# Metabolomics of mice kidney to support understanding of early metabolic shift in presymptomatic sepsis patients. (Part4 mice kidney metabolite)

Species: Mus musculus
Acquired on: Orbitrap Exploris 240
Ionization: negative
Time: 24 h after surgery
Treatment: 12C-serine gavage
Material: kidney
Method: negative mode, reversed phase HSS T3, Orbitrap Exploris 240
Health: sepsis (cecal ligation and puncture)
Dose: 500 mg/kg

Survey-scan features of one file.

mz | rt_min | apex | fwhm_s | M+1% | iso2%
232.119 | 5.77 | 6.8e4 | 5 | - | -
290.115 | 5.78 | 1.7e5 | 3 | - | -
471.294 | 5.78 | 1.7e5 | 3 | - | -
498.246 | 5.78 | 1.5e5 | 3 | - | -
277.119 | 5.78 | 1.4e5 | 4 | - | -
380.942 | 5.78 | 9.2e4 | 4 | - | -
304.996 | 5.78 | 9.0e4 | 3 | - | -
403.068 | 5.78 | 5.9e4 | 3 | - | -
281.099 | 5.80 | 4.4e5 | 3 | - | -
308.988 | 5.80 | 4.0e5 | 4 | - | -
272.023 | 5.80 | 3.8e5 | 3 | - | -
318.029 | 5.80 | 3.6e5 | 3 | - | -
344.965 | 5.80 | 3.4e5 | 4 | - | -
254.080 | 5.80 | 3.1e5 | 3 | - | -
477.257 | 5.80 | 2.8e5 | 3 | - | -
445.200 | 5.80 | 2.6e5 | 3 | - | -
317.020 | 5.80 | 2.5e5 | 5 | - | -
301.026 | 5.80 | 2.5e5 | 3 | 12 | -
459.196 | 5.80 | 2.3e5 | 3 | - | -
461.172 | 5.80 | 2.2e5 | 3 | - | -
530.168 | 5.80 | 2.1e5 | 3 | 45 | -
529.107 | 5.80 | 2.1e5 | 3 | - | -
146.082 | 5.80 | 2.0e5 | 3 | - | -
288.067 | 5.80 | 2.0e5 | 3 | - | -
421.209 | 5.80 | 1.9e5 | 3 | - | -
286.091 | 5.80 | 1.8e5 | 3 | - | -
566.145 | 5.80 | 1.6e5 | 3 | 35 | -
288.157 | 5.80 | 1.6e5 | 3 | - | -
244.100 | 5.80 | 1.6e5 | 3 | - | -
528.099 | 5.80 | 1.5e5 | 3 | - | -
219.101 | 5.80 | 1.5e5 | 3 | - | -
380.182 | 5.80 | 1.2e5 | 4 | - | -
417.953 | 5.80 | 1.1e5 | 3 | - | -
378.945 | 5.80 | 1.1e5 | 4 | - | -
313.026 | 5.80 | 1.1e5 | 3 | - | -
256.077 | 5.80 | 9.8e4 | 3 | - | -
354.078 | 5.80 | 9.2e4 | 3 | - | -
329.998 | 5.80 | 9.0e4 | 5 | - | -
358.070 | 5.80 | 8.6e4 | 3 | - | -
488.130 | 5.80 | 8.6e4 | 3 | - | -
353.967 | 5.80 | 8.1e4 | 3 | - | -
326.133 | 5.80 | 8.1e4 | 3 | - | -
386.015 | 5.80 | 7.9e4 | 3 | - | -
347.970 | 5.80 | 7.8e4 | 3 | - | -
366.982 | 5.80 | 7.5e4 | 3 | - | -
596.293 | 5.80 | 7.3e4 | 2 | - | -
347.031 | 5.80 | 7.0e4 | 3 | - | -
203.087 | 5.80 | 6.9e4 | 3 | - | -
242.061 | 5.80 | 6.8e4 | 3 | - | -
351.970 | 5.80 | 6.7e4 | 3 | - | -
505.288 | 5.80 | 6.2e4 | 3 | - | -
337.003 | 5.80 | 6.2e4 | 3 | - | -
230.997 | 5.81 | 2.7e5 | 3 | - | -
507.131 | 5.81 | 2.6e5 | 3 | - | -
543.108 | 5.81 | 2.4e5 | 3 | - | -
454.220 | 5.81 | 1.2e5 | 3 | 31 | -
331.141 | 5.81 | 9.3e4 | 3 | - | -
350.172 | 5.81 | 8.7e4 | 3 | - | -
545.106 | 5.81 | 7.0e4 | 3 | - | -
335.018 | 5.81 | 6.6e4 | 3 | - | -
377.183 | 5.81 | 5.9e4 | 3 | - | -
204.124 | 5.82 | 2.3e5 | 3 | - | -
272.162 | 5.82 | 1.9e5 | 4 | - | -
466.223 | 5.82 | 1.7e5 | 3 | - | -
316.152 | 5.82 | 9.3e4 | 4 | - | -
329.183 | 5.82 | 7.2e4 | 5 | - | -
380.031 | 5.82 | 7.0e4 | 3 | - | -
877.455 | 5.82 | 6.1e4 | 3 | - | -
348.160 | 5.83 | 1.4e5 | 3 | - | -
385.008 | 5.83 | 8.5e4 | 5 | - | -
240.101 | 5.83 | 8.3e4 | 3 | - | -
226.120 | 5.83 | 7.5e4 | 3 | - | -
274.141 | 5.83 | 6.3e4 | 3 | - | -
567.783 | 5.83 | 6.1e4 | 3 | - | -
392.035 | 5.83 | 6.0e4 | 3 | - | -
332.032 | 5.84 | 2.5e5 | 3 | - | -
322.003 | 5.84 | 1.8e5 | 3 | - | -
311.974 | 5.84 | 1.5e5 | 3 | - | -
400.170 | 5.84 | 1.3e5 | 3 | - | -
456.294 | 5.84 | 1.1e5 | 3 | - | -
560.775 | 5.84 | 1.1e5 | 3 | 79 | -
402.178 | 5.84 | 7.8e4 | 3 | - | -
287.034 | 5.84 | 5.6e4 | 3 | - | -
366.016 | 5.85 | 3.6e5 | 3 | - | -
355.987 | 5.85 | 2.6e5 | 3 | - | -
227.104 | 5.85 | 2.0e5 | 3 | - | -
509.124 | 5.85 | 1.3e5 | 3 | - | -
298.141 | 5.85 | 1.2e5 | 3 | - | -
130.087 | 5.85 | 1.1e5 | 4 | - | -
473.187 | 5.85 | 1.1e5 | 3 | - | -
549.235 | 5.85 | 8.4e4 | 3 | - | -
395.170 | 5.85 | 8.2e4 | 3 | - | -
357.983 | 5.85 | 7.9e4 | 2 | - | -
488.158 | 5.85 | 7.1e4 | 2 | - | -
327.986 | 5.86 | 4.3e5 | 3 | - | -
301.050 | 5.86 | 2.8e5 | 3 | - | -
300.042 | 5.86 | 2.3e5 | 3 | - | -
512.113 | 5.86 | 2.0e5 | 3 | - | -
473.147 | 5.86 | 1.8e5 | 3 | - | -
344.183 | 5.86 | 1.5e5 | 3 | - | -
269.112 | 5.86 | 1.5e5 | 3 | - | -
290.013 | 5.86 | 1.4e5 | 4 | - | -
318.149 | 5.86 | 1.4e5 | 3 | - | -
342.052 | 5.86 | 1.1e5 | 2 | - | -
344.051 | 5.86 | 1.1e5 | 3 | - | -
317.093 | 5.86 | 1.0e5 | 2 | - | -
420.235 | 5.86 | 9.6e4 | 3 | - | -
202.122 | 5.86 | 9.3e4 | 2 | - | -
157.135 | 5.86 | 8.4e4 | 2 | - | -
414.034 | 5.86 | 8.0e4 | 2 | - | -
348.995 | 5.86 | 7.7e4 | 3 | - | -
334.023 | 5.86 | 7.5e4 | 3 | - | -
380.230 | 5.86 | 6.9e4 | 3 | - | -
329.983 | 5.86 | 6.4e4 | 3 | - | -
404.005 | 5.86 | 6.3e4 | 2 | - | -
343.199 | 5.86 | 5.9e4 | 3 | - | -
291.021 | 5.87 | 1.9e5 | 3 | - | -
326.997 | 5.87 | 1.7e5 | 3 | - | -
233.096 | 5.87 | 1.6e5 | 3 | - | -
328.994 | 5.87 | 1.1e5 | 3 | - | -
303.050 | 5.87 | 1.0e5 | 3 | - | -
446.980 | 5.87 | 8.1e4 | 3 | - | -
305.081 | 5.87 | 7.7e4 | 3 | - | -
524.152 | 5.87 | 7.5e4 | 3 | - | -
293.018 | 5.87 | 7.1e4 | 3 | - | -
399.273 | 5.87 | 5.7e4 | 3 | - | -
486.178 | 5.88 | 2.4e5 | 3 | - | -
433.267 | 5.88 | 2.3e5 | 3 | - | -
288.156 | 5.88 | 1.7e5 | 3 | - | -
324.133 | 5.88 | 1.6e5 | 3 | - | -
387.225 | 5.88 | 1.2e5 | 3 | - | -
402.149 | 5.88 | 1.1e5 | 3 | - | -
321.031 | 5.88 | 9.1e4 | 3 | - | -
873.991 | 5.88 | 8.0e4 | 3 | 91 | -
450.246 | 5.88 | 6.8e4 | 3 | - | -
557.330 | 5.88 | 5.7e4 | 3 | - | -
304.130 | 5.90 | 3.9e5 | 3 | 17 | -
356.000 | 5.90 | 2.9e5 | 3 | 31 | 65
552.166 | 5.90 | 2.2e5 | 3 | - | -
516.189 | 5.90 | 1.8e5 | 3 | - | -
322.020 | 5.90 | 1.8e5 | 3 | - | -
338.149 | 5.90 | 1.4e5 | 4 | - | -
500.284 | 5.90 | 1.3e5 | 3 | - | -
416.165 | 5.90 | 1.1e5 | 4 | - | -
616.258 | 5.90 | 9.5e4 | 3 | - | -
176.039 | 5.90 | 8.6e4 | 3 | - | -
277.086 | 5.90 | 8.3e4 | 3 | - | -
333.060 | 5.90 | 8.1e4 | 3 | - | -
299.123 | 5.90 | 8.1e4 | 3 | - | -
329.183 | 5.91 | 1.3e5 | 2 | - | -
471.208 | 5.91 | 1.3e5 | 3 | - | -
239.903 | 5.91 | 1.3e5 | 39 | - | -
724.820 | 5.91 | 1.2e5 | 3 | 69 | -
128.878 | 5.91 | 1.1e5 | 21 | - | -
393.191 | 5.91 | 9.9e4 | 3 | - | -
331.178 | 5.91 | 9.9e4 | 3 | - | -
172.868 | 5.91 | 9.4e4 | 21 | - | -
365.159 | 5.91 | 9.0e4 | 5 | - | -
391.198 | 5.91 | 8.1e4 | 3 | - | -
420.210 | 5.91 | 7.6e4 | 3 | - | -
677.332 | 5.91 | 7.1e4 | 3 | 71 | -
459.171 | 5.92 | 2.5e5 | 3 | - | -
279.084 | 5.92 | 2.1e5 | 3 | - | -
381.155 | 5.92 | 1.9e5 | 3 | - | -
126.881 | 5.92 | 1.7e5 | 21 | - | -
211.918 | 5.92 | 1.6e5 | 19 | - | -
127.870 | 5.92 | 1.5e5 | 19 | - | -
318.110 | 5.92 | 1.5e5 | 3 | - | -
430.181 | 5.92 | 1.3e5 | 3 | - | -
443.176 | 5.92 | 1.2e5 | 3 | - | -
408.176 | 5.92 | 1.1e5 | 3 | - | -
352.164 | 5.92 | 1.1e5 | 3 | - | -
564.279 | 5.92 | 6.3e4 | 3 | - | -
215.869 | 5.93 | 3.1e5 | 12 | - | -
125.873 | 5.93 | 2.8e5 | 15 | - | -
217.866 | 5.93 | 1.8e5 | 15 | - | -
229.874 | 5.93 | 1.5e5 | 19 | - | -
219.845 | 5.93 | 9.5e4 | 19 | - | -
762.414 | 5.93 | 7.9e4 | 3 | 102 | -
345.178 | 5.93 | 7.4e4 | 7 | - | -
185.845 | 5.93 | 7.3e4 | 20 | - | -
167.928 | 5.93 | 7.1e4 | 20 | - | -
205.840 | 5.93 | 6.9e4 | 15 | - | -
207.837 | 5.93 | 6.9e4 | 10 | - | -
344.182 | 5.93 | 6.2e4 | 3 | - | -
542.241 | 5.93 | 5.9e4 | 3 | - | -
343.130 | 5.94 | 2.6e5 | 3 | - | -
137.899 | 5.94 | 1.6e5 | 19 | - | -
358.198 | 5.94 | 1.4e5 | 3 | - | -
497.237 | 5.94 | 7.4e4 | 3 | - | -
93.035 | 5.94 | 6.6e4 | 3 | - | -
248.887 | 5.94 | 6.6e4 | 17 | - | -
457.123 | 5.94 | 5.7e4 | 3 | - | -
354.021 | 5.95 | 3.9e5 | 3 | - | -
558.237 | 5.95 | 2.8e5 | 3 | - | -
356.018 | 5.95 | 2.5e5 | 3 | - | -
311.107 | 5.95 | 2.5e5 | 4 | 19 | -
329.081 | 5.95 | 1.9e5 | 3 | - | -
355.028 | 5.95 | 1.8e5 | 3 | - | -
533.346 | 5.95 | 1.7e5 | 3 | - | -
